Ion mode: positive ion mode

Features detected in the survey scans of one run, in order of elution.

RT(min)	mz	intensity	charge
4.52	289.922	2.2e3	-
4.53	125.038	2.3e3	-
4.53	181.123	4.0e3	-
4.54	216.951	2.8e3	-
4.54	606.553	2.0e3	-
4.54	603.541	2.8e3	-
4.55	280.095	2.1e3	-
4.56	90.526	4.6e3	-
4.56	195.967	2.0e3	-
4.56	557.219	7.0e3	-
4.56	552.266	3.0e3	-
4.56	573.183	2.0e3	-
4.57	255.010	3.6e3	-
4.57	219.896	3.4e3	-
4.57	216.086	2.2e3	-
4.57	628.536	2.1e3	-
4.57	257.975	3.9e3	-
4.57	274.965	2.2e3	-
4.57	925.498	2.0e3	-
4.58	282.903	3.8e3	-
4.58	232.203	2.8e3	-
4.58	761.583	2.2e3	-
4.58	760.582	4.0e3	1
4.58	344.872	2.9e3	-
4.58	125.037	2.3e3	-
4.58	247.894	2.3e3	-
4.58	236.073	2.0e3	-
4.59	259.094	2.2e3	-
4.59	233.077	2.2e3	-
4.59	176.972	2.1e3	-
4.60	278.024	3.0e3	-
4.60	217.104	2.8e3	-
4.60	299.894	2.0e3	-
4.60	287.173	7.7e3	-
4.60	282.907	4.1e3	-
4.60	255.013	3.1e3	-
4.60	265.190	2.3e3	-
4.60	195.960	2.0e3	-
4.61	245.914	2.4e3	-
4.62	605.549	4.2e3	-
4.62	367.136	6.6e3	-
4.62	208.943	6.6e3	-
4.62	249.918	3.0e3	-
4.62	260.925	2.2e3	-
4.63	218.974	3.7e3	-
4.63	786.591	2.1e3	-
4.64	250.177	1.0e4	1
4.64	272.936	8.8e3	-
4.64	218.977	3.5e3	-
4.64	171.991	2.7e3	-
4.64	172.169	2.4e3	-
4.64	247.891	2.3e3	-
4.64	104.009	3.5e3	-
4.65	261.110	4.3e3	-
4.65	282.903	4.0e3	-
4.65	256.954	3.7e3	-
4.66	177.950	4.7e3	-
4.66	216.947	2.4e3	-
4.66	125.084	2.1e3	-
4.67	301.073	4.6e3	-
4.67	229.139	3.5e3	-
4.67	204.888	2.6e3	-
4.67	362.194	3.0e3	-
4.68	218.151	6.4e3	-
4.69	344.872	2.9e3	-
4.69	354.283	2.0e3	-
4.69	605.547	3.9e3	-
4.70	261.107	4.0e3	-
4.71	344.209	2.9e3	-
4.71	225.195	6.9e3	-
4.71	90.526	4.6e3	-
4.72	223.063	2.9e3	-
4.72	791.557	2.0e3	-
4.72	414.759	2.0e3	-
4.72	111.012	2.6e3	-
4.73	177.953	4.8e3	-
4.73	273.955	3.8e3	-
4.73	308.126	3.2e3	-
4.73	71.953	2.2e3	-
4.74	233.077	2.3e3	-
4.75	236.999	5.6e3	-
4.75	176.554	4.4e3	-
4.76	605.551	4.2e3	-
4.76	261.110	4.0e3	-
4.76	278.024	3.1e3	-
4.76	243.101	2.4e3	-
4.77	272.933	9.2e3	-
4.77	245.917	2.4e3	-
4.77	359.288	4.6e3	-
4.77	290.941	3.7e3	-
4.77	241.976	2.7e3	-
4.77	790.553	2.6e3	-
4.78	256.954	3.7e3	-
4.78	229.142	3.4e3	-
4.78	206.190	3.3e3	-
4.78	159.561	2.0e3	-
4.79	219.899	4.2e3	-
4.79	289.927	2.4e3	-
4.80	216.947	2.4e3	-
4.80	236.073	2.1e3	-
4.80	255.010	3.2e3	-
4.80	149.082	2.3e3	-
4.81	125.083	2.5e3	-
4.81	260.925	2.3e3	-
4.81	218.974	3.5e3	-
4.81	241.973	2.5e3	-
4.82	282.903	4.5e3	-
4.82	165.988	2.1e3	-
4.82	218.151	6.5e3	-
4.82	261.107	3.4e3	-
4.83	247.891	2.2e3	-
4.83	229.939	2.0e3	-
4.84	272.933	8.5e3	-
4.84	273.951	3.4e3	-
4.86	309.129	2.1e3	-
4.86	365.275	3.5e3	-
4.87	217.104	2.8e3	-
4.88	289.922	2.1e3	-
4.88	154.992	2.1e3	-
4.88	232.203	2.0e3	-
4.88	605.553	4.6e3	-
4.89	350.138	4.1e3	-
4.89	272.936	9.4e3	-
4.89	229.139	3.7e3	-
4.89	255.010	3.2e3	-
4.89	274.965	2.0e3	-
4.90	171.139	3.7e3	-
4.90	344.872	3.3e3	-
4.90	299.893	2.0e3	-
4.91	301.286	2.8e3	-
4.91	279.089	8.2e3	-
4.91	257.979	3.1e3	-
4.91	245.917	2.6e3	-
4.92	247.894	2.5e3	-
4.92	266.932	2.4e3	-
4.92	318.297	3.2e3	-
4.93	260.925	2.3e3	-
4.93	219.896	3.8e3	-
4.93	344.879	2.8e3	-
4.94	249.918	3.1e3	-
4.94	154.990	2.3e3	-
4.95	278.027	3.2e3	-
4.95	125.087	2.5e3	-
4.95	289.927	2.4e3	-
4.95	242.247	2.6e3	-
4.96	245.914	2.7e3	-
4.97	344.217	2.1e3	-
4.97	99.512	2.1e3	-
4.97	149.023	3.2e3	-
4.97	354.286	2.1e3	-
4.98	245.077	7.0e3	-
4.98	385.303	5.5e3	1
4.98	260.922	2.2e3	-
4.98	279.096	8.0e3	-
4.98	219.899	3.7e3	-
4.98	318.874	2.1e3	-
4.99	236.999	5.4e3	-
4.99	204.888	2.7e3	-
5.00	236.070	2.1e3	-
5.00	390.968	2.0e3	-
5.00	126.991	5.4e3	-
5.01	288.253	3.4e3	-
5.01	257.975	3.3e3	-
5.01	247.891	2.5e3	-
5.01	231.907	9.9e3	-
5.01	151.034	8.8e3	-
5.01	316.929	7.7e3	-
5.01	280.093	6.6e3	-
5.01	273.953	5.9e3	-
5.01	100.111	5.2e3	-
5.01	192.940	4.2e3	-
5.01	259.986	3.1e3	-
5.01	279.911	2.4e3	-
5.02	605.545	4.4e3	1
5.02	603.532	3.3e3	-
5.02	169.977	3.0e3	-
5.02	260.238	3.5e3	-
5.02	272.260	3.4e3	-
5.02	70.012	2.8e3	-
5.02	274.968	2.4e3	-
5.03	218.974	3.5e3	-
5.03	245.917	2.5e3	-
5.03	56.966	3.4e3	-
5.04	237.002	5.0e3	-
5.04	171.993	2.6e3	-
5.04	297.873	2.1e3	-
5.06	200.235	3.4e3	-
5.07	176.970	2.1e3	-
5.07	247.894	2.2e3	-
5.08	177.950	4.4e3	-
5.08	257.972	3.2e3	-
5.08	302.268	2.4e3	-
5.08	233.077	2.3e3	-
5.09	288.287	5.5e3	-
5.09	443.232	3.8e3	1
5.09	260.922	2.1e3	-
5.10	73.532	5.6e3	-
5.10	156.984	2.5e3	-
5.10	256.954	3.9e3	-
5.10	219.896	3.5e3	-
